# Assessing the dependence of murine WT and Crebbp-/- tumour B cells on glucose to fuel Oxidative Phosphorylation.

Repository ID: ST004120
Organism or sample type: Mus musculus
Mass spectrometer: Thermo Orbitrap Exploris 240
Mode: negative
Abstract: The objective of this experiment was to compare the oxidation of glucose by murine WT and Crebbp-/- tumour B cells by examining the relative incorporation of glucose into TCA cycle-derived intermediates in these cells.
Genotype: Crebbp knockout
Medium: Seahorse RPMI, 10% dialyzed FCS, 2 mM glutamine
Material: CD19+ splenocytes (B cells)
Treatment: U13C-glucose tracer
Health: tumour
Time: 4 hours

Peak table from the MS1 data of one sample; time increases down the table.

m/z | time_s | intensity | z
168.014 | 190 | 1.2e5 | -
377.106 | 190 | 9.8e4 | -
339.983 | 190 | 4.9e4 | -
167.021 | 191 | 1.2e5 | -
332.065 | 191 | 4.2e4 | -
168.025 | 192 | 5.7e4 | -
188.000 | 192 | 5.4e4 | -
103.040 | 196 | 4.6e4 | -
170.997 | 197 | 6.6e5 | -
196.028 | 200 | 8.9e4 | -
181.051 | 201 | 6.9e5 | 1
160.062 | 201 | 4.1e4 | -
173.958 | 201 | 3.9e4 | -
106.041 | 202 | 4.3e5 | -
83.025 | 202 | 1.3e5 | -
91.030 | 202 | 6.5e4 | -
145.051 | 202 | 5.1e4 | -
82.041 | 202 | 4.6e4 | -
105.046 | 202 | 4.4e4 | -
92.025 | 202 | 4.3e4 | -
123.056 | 202 | 4.1e4 | -
163.040 | 203 | 3.8e4 | -
170.997 | 204 | 7.1e5 | -
130.051 | 205 | 8.2e4 | -
116.035 | 205 | 4.4e4 | -
302.074 | 208 | 5.9e4 | -
154.947 | 208 | 7.3e4 | -
122.968 | 208 | 4.3e4 | -
172.958 | 209 | 3.4e5 | -
302.001 | 209 | 5.8e4 | -
92.035 | 209 | 5.4e4 | -
102.020 | 209 | 5.0e4 | -
654.238 | 210 | 4.2e4 | -
199.038 | 211 | 1.4e5 | -
224.028 | 213 | 4.1e4 | -
169.098 | 215 | 6.9e5 | -
156.964 | 217 | 3.6e5 | -
343.063 | 217 | 1.2e5 | -
106.041 | 218 | 1.8e5 | -
147.045 | 218 | 6.1e4 | -
